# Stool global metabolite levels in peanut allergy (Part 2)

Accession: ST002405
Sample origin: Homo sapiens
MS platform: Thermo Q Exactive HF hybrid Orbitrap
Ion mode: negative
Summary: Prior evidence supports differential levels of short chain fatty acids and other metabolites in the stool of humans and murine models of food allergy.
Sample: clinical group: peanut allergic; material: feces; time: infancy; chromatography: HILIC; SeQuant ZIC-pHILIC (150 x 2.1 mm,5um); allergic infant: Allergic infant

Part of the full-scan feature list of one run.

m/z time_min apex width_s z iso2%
75.0077 9.96 1.7e5 26 - -
157.1229 9.96 1.3e5 125 - -
403.1094 9.96 1.1e5 13 - -
216.0985 9.96 9.3e4 18 - -
273.1093 9.96 9.0e4 26 - -
193.0714 9.96 9.0e4 6 - -
184.5588 9.96 8.9e4 10 - -
372.2249 9.96 8.9e4 33 - -
157.0111 9.96 7.8e4 8 - -
117.0184 9.96 7.5e4 18 - -
96.9762 9.96 6.8e4 6 - -
459.1354 9.96 5.8e4 10 - -
135.0564 9.98 2.9e5 10 - -
144.9748 9.98 2.5e5 55 - -
305.1244 9.98 1.8e5 15 - -
183.0768 9.98 1.7e5 10 - -
278.0563 9.98 1.2e5 11 - -
275.1066 9.98 1.1e5 11 - -
145.0498 9.98 8.0e4 25 - -
111.0192 9.98 7.3e4 15 - -
179.0121 10.01 1.8e5 13 - -
121.0287 10.01 1.7e5 21 - -
93.0336 10.01 1.3e5 28 - -
143.0456 10.01 7.7e4 19 - -
382.1350 10.01 7.4e4 29 - -
285.0826 10.01 7.1e4 18 - -
173.0927 10.03 3.9e5 14 1 -
253.0928 10.03 3.9e5 16 1 -
323.0791 10.03 3.5e5 21 1 -
337.1254 10.03 2.8e5 21 1 -
202.0827 10.03 2.6e5 19 - -
353.0897 10.03 2.5e5 24 - -
293.0688 10.03 1.7e5 14 - -
164.0714 10.03 1.4e5 38 - -
145.0612 10.03 1.2e5 32 - -
261.0552 10.03 1.0e5 11 - -
188.0923 10.03 9.8e4 9 - -
322.0826 10.03 9.6e4 18 - -
212.0673 10.03 9.4e4 14 - -
243.0622 10.03 9.2e4 11 - -
347.1094 10.03 9.0e4 19 - -
123.9010 10.03 8.8e4 18 - -
221.1218 10.03 7.6e4 13 - -
90.0267 10.03 6.1e4 11 - -
128.0709 10.03 5.8e4 14 - -
272.1730 10.03 5.6e4 17 - -
151.0395 10.06 1.3e5 28 - -
91.0389 10.06 1.2e5 22 - -
111.0078 10.06 8.5e4 8 - -
202.0352 10.06 7.4e4 24 - -
117.0187 10.06 6.7e4 15 - -
331.1150 10.06 6.7e4 24 - -
371.1199 10.06 6.4e4 19 - -
171.0656 10.06 6.3e4 8 - -
90.9703 10.09 1.9e5 59 - -
179.0982 10.09 1.8e5 13 - -
288.1202 10.09 1.6e5 18 - -
228.0510 10.09 1.6e5 9 - -
143.1071 10.09 1.2e5 52 - -
408.1620 10.09 1.2e5 18 - -
271.0935 10.09 8.1e4 22 - -
198.0272 10.09 7.6e4 12 - -
288.0725 10.09 5.8e4 14 - -
87.0077 10.11 3.0e5 37 - -
154.9981 10.11 1.8e5 23 - -
109.0285 10.11 1.3e5 11 - -
244.0936 10.11 9.5e4 23 - -
123.9013 10.11 9.1e4 24 - -
111.0191 10.11 6.0e4 19 - -
352.0935 10.11 6.0e4 18 - -
258.0733 10.14 3.8e5 14 1 -
329.0726 10.14 1.2e5 17 - -
233.0598 10.14 1.0e5 14 - -
337.0946 10.14 7.7e4 18 - -
91.0388 10.14 7.5e4 8 - -
329.1103 10.14 7.3e4 11 - -
111.0079 10.14 6.8e4 11 - -
462.0924 10.17 1.3e5 17 - -
212.0561 10.17 1.2e5 20 - -
144.0740 10.17 1.1e5 20 - -
278.0882 10.17 8.9e4 32 - -
367.1052 10.17 8.3e4 15 - -
274.0570 10.17 8.1e4 17 - -
78.9178 10.17 7.6e4 11 - -
188.0559 10.17 7.6e4 11 - -
248.0772 10.17 6.8e4 16 - -
216.0331 10.17 6.7e4 21 - -
307.0670 10.19 2.0e5 19 - -
215.0325 10.19 1.9e5 18 - -
262.0934 10.19 1.7e5 18 - -
137.9894 10.19 1.2e5 15 - -
397.0620 10.19 1.2e5 20 - -
149.5050 10.19 1.0e5 14 - -
134.8940 10.19 9.0e4 14 - -
80.9158 10.19 8.3e4 11 - -
189.0401 10.19 7.8e4 24 - -
130.0219 10.19 7.8e4 13 - -
273.1203 10.19 7.5e4 21 - -
318.1095 10.19 7.4e4 28 - -
217.0294 10.19 6.8e4 13 - -
166.0537 10.21 1.7e5 50 - -
545.1724 10.21 1.1e5 24 1 -
210.0436 10.21 6.1e4 16 - -
213.0169 10.21 5.6e4 15 - -
295.1042 10.24 1.7e5 19 1 -
259.0935 10.24 1.2e5 14 - -
226.0355 10.24 1.1e5 13 - -
115.0756 10.24 7.5e4 13 - -
102.0734 10.24 6.2e4 11 - -
173.9958 10.24 5.8e4 12 - -
317.0993 10.24 5.7e4 22 - -
300.0726 10.24 5.7e4 14 - -
231.0984 10.26 3.8e5 16 1 -
244.1666 10.26 3.0e5 14 1 -
279.0721 10.26 1.5e5 44 - -
371.0829 10.26 1.3e5 12 - -
403.1471 10.26 1.3e5 14 - -
179.0132 10.26 9.3e4 7 - -
251.0561 10.26 7.8e4 16 - -
216.1098 10.26 5.6e4 23 - -
94.0289 10.29 4.2e5 13 - -
367.1358 10.29 2.5e5 19 1 -
201.1241 10.29 2.0e5 14 - -
236.0774 10.29 9.5e4 24 - -
252.0548 10.29 7.4e4 13 - -
177.0629 10.29 7.1e4 23 - -
429.0888 10.29 6.4e4 13 - -
263.0706 10.29 6.1e4 27 - -
281.0879 10.31 3.4e5 13 1 -
275.0887 10.31 3.0e5 18 1 -
513.1100 10.31 2.8e5 23 1 -
201.0515 10.31 2.5e5 13 - -
280.1037 10.31 2.0e5 31 - -
313.1405 10.31 1.8e5 16 1 -
122.0717 10.31 1.8e5 16 - -
376.0997 10.31 1.7e5 17 - -
128.0346 10.31 1.6e5 18 - -
261.0728 10.31 1.1e5 30 - -
321.0827 10.31 9.1e4 19 - -
353.0725 10.31 8.4e4 20 - -
234.0613 10.31 6.4e4 18 - -
256.1302 10.31 6.0e4 14 - -
115.0027 10.31 5.7e4 7 - -
256.0504 10.34 3.1e5 38 2 -
122.0526 10.34 9.7e4 18 - -
267.0723 10.34 9.5e4 21 - -
216.1078 10.34 6.9e4 8 - -
242.0780 10.36 2.2e5 14 - -
144.0741 10.36 9.7e4 49 - -
103.0392 10.36 6.2e4 25 - -
781.2974 10.36 6.0e4 26 - -
623.2428 10.38 1.2e5 17 1 -
192.0509 10.38 6.9e4 19 - -
115.0756 10.38 6.2e4 25 - -
137.9901 10.38 5.8e4 12 - -
311.1178 10.40 1.1e5 13 - -
123.9014 10.40 9.7e4 22 - -
130.0502 10.40 7.6e4 12 - -
373.0990 10.40 6.2e4 17 - -
244.0673 10.43 1.2e5 14 - -
283.1034 10.43 7.9e4 21 - -
146.0453 10.46 1.4e5 14 - -
245.0779 10.46 1.1e5 15 - -
273.0731 10.46 9.7e4 24 - -
250.0932 10.46 8.6e4 39 - -
203.0532 10.46 6.4e4 15 - -
193.0352 10.48 3.8e5 11 1 -
285.0842 10.48 2.0e5 15 - -
244.0827 10.48 6.7e4 21 - -
492.1837 10.48 5.8e4 18 - -
215.0669 10.48 5.8e4 20 - -
193.0349 10.50 3.8e5 13 1 -
219.0507 10.50 3.7e5 14 1 -
88.0393 10.50 2.7e5 18 - -
128.0346 10.50 1.6e5 12 - -
285.1092 10.50 1.3e5 15 - -
237.0437 10.50 1.3e5 13 - -
381.0674 10.50 7.8e4 18 - -
260.0773 10.50 6.0e4 22 - -
181.1158 10.50 5.9e4 15 - -
230.0669 10.52 3.1e5 27 - -
205.0351 10.52 3.1e5 14 1 -
303.0835 10.52 1.5e5 26 - -
175.0244 10.52 1.2e5 65 - -
677.2136 10.52 6.2e4 31 - -
287.1251 10.52 5.7e4 17 - -
364.0495 10.54 2.8e5 14 1 63
115.0028 10.54 2.0e5 18 - -
368.0447 10.54 8.7e4 12 - -
324.0759 10.54 8.5e4 15 - -
318.0958 10.54 6.7e4 15 - -
90.9703 10.56 3.5e5 47 - -
165.0009 10.56 2.7e5 22 - -
355.1052 10.56 2.6e5 11 1 7
93.0335 10.56 1.3e5 62 - -
412.2200 10.56 6.0e4 14 - -
196.0247 10.56 5.8e4 21 - -
354.1093 10.56 5.7e4 12 - -
144.9748 10.59 2.2e5 66 - -
427.1093 10.59 2.0e5 16 1 -
288.0837 10.59 1.8e5 15 - -
347.1196 10.59 1.7e5 15 - -
174.0403 10.59 1.3e5 14 - -
174.0768 10.59 8.7e4 27 - -
187.0607 10.59 8.4e4 21 - -
165.0770 10.61 2.3e5 10 - -
375.1144 10.61 2.2e5 14 - -
239.1148 10.61 2.2e5 17 1 -
311.0376 10.61 1.6e5 22 - -
359.1570 10.61 8.2e4 32 - -
187.0218 10.61 6.9e4 14 - -
258.1459 10.61 6.1e4 13 - -
118.0503 10.66 8.5e4 5 - -
211.0833 10.66 6.9e4 17 - -
101.0600 10.66 6.2e4 33 - -
403.1356 10.68 2.5e5 15 - -
338.0775 10.68 1.4e5 12 - -
296.0886 10.68 8.4e4 17 - -
325.1148 10.68 7.2e4 17 - -
393.1515 10.70 3.8e5 16 1 -
403.1090 10.70 3.3e5 14 1 -
131.0455 10.70 1.1e5 17 - -
203.1032 10.70 9.3e4 17 - -
189.0878 10.70 8.8e4 15 - -
257.1143 10.70 6.9e4 15 - -
411.0950 10.70 6.1e4 15 - -
87.0441 10.73 3.8e5 46 - -
175.0607 10.73 2.2e5 16 - -
128.0345 10.73 1.5e5 16 - -
252.0622 10.73 1.1e5 17 - -
258.0620 10.73 9.8e4 18 - -
318.1306 10.73 8.4e4 53 - -
270.1096 10.73 5.9e4 23 - -
94.0289 10.73 5.9e4 12 - -
353.0897 10.76 3.2e5 14 1 -
228.0624 10.76 1.8e5 15 - -
201.0404 10.76 1.6e5 17 - -
165.0029 10.76 1.4e5 8 - -
407.1669 10.76 1.1e5 18 - -
91.0391 10.76 1.0e5 14 - -
233.0933 10.76 8.9e4 8 - -
272.0889 10.76 8.5e4 22 - -
189.0218 10.76 8.4e4 6 - -
201.0637 10.76 6.4e4 15 - -
162.0487 10.76 5.8e4 10 - -
369.0285 10.79 1.7e5 45 1 -
258.0730 10.79 1.1e5 14 - -
357.0675 10.79 1.0e5 15 - -
166.0537 10.79 9.7e4 13 - -
238.0830 10.79 9.4e4 17 - -
142.0504 10.79 8.7e4 13 - -
145.0501 10.79 8.3e4 42 - -
352.0933 10.79 8.0e4 12 - -
407.0957 10.79 6.7e4 14 - -
153.0178 10.79 6.0e4 10 - -
327.1297 10.79 6.0e4 29 - -
345.1415 10.79 5.6e4 14 - -
206.0667 10.82 3.4e5 14 1 -
281.0272 10.82 3.2e5 18 1 9
218.0778 10.82 2.9e5 20 1 29
248.1137 10.82 1.4e5 19 - -
189.0764 10.82 1.3e5 16 - -
224.0561 10.82 1.2e5 22 - -
121.0288 10.82 1.1e5 10 - -
118.0730 10.82 9.2e4 10 - -
151.0395 10.82 6.3e4 14 - -
80.0106 10.82 5.9e4 24 - -
85.0284 10.84 3.0e5 13 - -
129.0186 10.84 2.1e5 23 - -
190.9729 10.84 1.6e5 18 - -
118.0274 10.84 1.1e5 15 - -
144.0661 10.84 8.1e4 27 - -
207.0333 10.84 7.7e4 14 - -
301.1038 10.84 7.6e4 16 - -
205.0714 10.84 7.3e4 17 - -
111.0192 10.84 6.2e4 27 - -
464.1878 10.84 5.7e4 8 - -
405.1515 10.86 1.9e5 22 1 -
371.0829 10.86 1.5e5 21 - -
299.0345 10.86 1.3e5 16 - -
429.0880 10.86 1.0e5 14 - -
95.0127 10.86 7.1e4 39 - -
331.1146 10.86 6.7e4 24 - -
343.0600 10.86 6.5e4 13 - -
115.0756 10.86 6.5e4 39 - -
114.0267 10.86 6.0e4 13 - -
173.0087 10.90 1.9e5 17 - -
233.0945 10.90 1.5e5 14 - -
232.0824 10.90 1.2e5 21 - -
113.9903 10.90 5.9e4 15 - -
286.1045 10.92 2.0e5 21 - -
118.0731 10.92 1.8e5 10 - -
123.0607 10.92 1.6e5 12 - -
153.0188 10.92 1.5e5 15 - -
143.1072 10.92 1.1e5 59 - -
234.0978 10.92 9.7e4 20 - -
322.0539 10.92 7.3e4 6 - -
207.0325 10.92 6.9e4 29 - -
254.0670 10.95 3.1e5 23 - -
159.0111 10.95 2.9e5 13 - -
262.0930 10.95 2.2e5 38 - -
383.0466 10.95 1.7e5 12 1 -
302.0992 10.95 1.7e5 20 - -
394.1467 10.95 1.3e5 23 - -
323.1092 10.95 1.3e5 21 - -
168.0164 10.95 9.3e4 13 - -
321.1191 10.95 9.1e4 22 - -
406.2194 10.95 8.9e4 15 - -
308.1613 10.95 8.6e4 18 - -
379.0687 10.95 8.6e4 19 - -
89.0384 10.95 8.2e4 24 - -
74.0236 10.95 7.7e4 18 - -
155.0584 10.95 7.7e4 15 - -
373.2090 10.95 6.1e4 13 - -
125.0235 10.95 5.8e4 36 - -
101.0598 10.95 5.7e4 18 - -
219.5341 10.97 2.9e5 15 2 -
334.1257 10.97 2.1e5 25 1 -
261.0614 10.97 1.7e5 17 - -
176.0436 10.97 1.2e5 15 - -
99.0441 10.97 6.7e4 13 - -
344.1461 10.97 6.6e4 24 - -
302.1353 10.97 6.2e4 15 - -
359.1938 10.97 6.0e4 15 - -
189.0220 11.00 4.0e5 15 - -
353.1830 11.00 3.4e5 21 1 -
159.0293 11.00 2.5e5 20 - -
190.9708 11.00 1.8e5 17 - -
198.0269 11.00 1.4e5 15 - -
154.0264 11.00 1.2e5 11 - -
383.1003 11.00 7.3e4 39 - -
271.1664 11.00 6.9e4 13 - -
251.0770 11.02 2.7e5 25 1 -
130.0503 11.02 2.0e5 16 - -
549.2055 11.02 2.0e5 16 1 -
357.1038 11.02 1.3e5 25 - -
128.0345 11.02 1.2e5 12 - -
280.1037 11.02 9.9e4 16 - -
461.0553 11.02 8.9e4 16 - -
295.0668 11.02 7.7e4 28 - -
158.0453 11.02 6.0e4 28 - -
387.1142 11.02 5.9e4 15 - -
155.0589 11.02 5.9e4 7 - -
154.0279 11.02 5.9e4 14 - -
189.0626 11.04 2.0e5 15 - -
129.0187 11.04 1.1e5 7 - -
166.0538 11.04 9.7e4 31 - -
96.9687 11.04 9.6e4 57 - -
229.0353 11.04 7.0e4 30 - -
297.0828 11.07 3.8e5 22 - -
163.0608 11.07 1.0e5 35 - -
146.0566 11.07 7.2e4 10 - -
164.9815 11.07 6.9e4 14 - -
125.0238 11.07 6.6e4 9 - -
274.0990 11.07 6.5e4 13 - -
91.0389 11.09 1.1e5 54 - -
173.0449 11.09 1.1e5 25 - -
213.0694 11.09 7.4e4 19 - -
300.1199 11.09 7.4e4 24 - -
144.9749 11.11 2.0e5 20 - -
229.0827 11.11 1.9e5 70 - -
177.0224 11.11 1.7e5 12 - -
131.0454 11.11 1.2e5 20 - -
305.0989 11.11 8.8e4 20 - -
135.0444 11.11 8.6e4 10 - -
130.0615 11.11 7.8e4 14 - -
342.1404 11.11 6.3e4 13 - -
309.1091 11.13 1.9e5 22 1 -
262.0390 11.13 1.8e5 23 - -
262.0567 11.13 1.4e5 25 - -
293.0990 11.13 1.2e5 27 - -
145.0499 11.13 9.7e4 15 - -
300.0393 11.13 8.7e4 17 - -
355.0883 11.13 8.7e4 41 - -
159.0113 11.13 6.5e4 7 - -
117.0185 11.13 6.2e4 25 - -
293.1069 11.13 6.0e4 15 - -
214.0352 11.13 5.7e4 11 - -
163.0243 11.15 4.1e5 15 - -
209.0663 11.15 3.8e5 47 - -
88.0543 11.15 2.9e5 5 - -
175.0608 11.15 2.9e5 17 - -
248.0773 11.15 2.9e5 22 - -
285.0729 11.15 1.8e5 18 - -
202.0828 11.15 1.7e5 17 - -
245.0777 11.15 1.4e5 22 - -
259.0571 11.15 1.4e5 16 - -
211.0819 11.15 1.4e5 18 - -
288.0837 11.15 1.1e5 11 - -
122.0018 11.15 1.1e5 20 - -
91.0391 11.15 1.0e5 20 - -
305.1352 11.15 1.0e5 16 - -
427.1468 11.15 9.7e4 23 - -
165.0569 11.15 9.3e4 12 - -
114.0267 11.15 9.1e4 21 - -
151.0394 11.15 6.8e4 12 - -
250.0931 11.15 6.7e4 18 - -
171.0295 11.15 6.5e4 16 - -
303.1195 11.15 5.8e4 25 - -
242.0128 11.15 5.6e4 20 - -
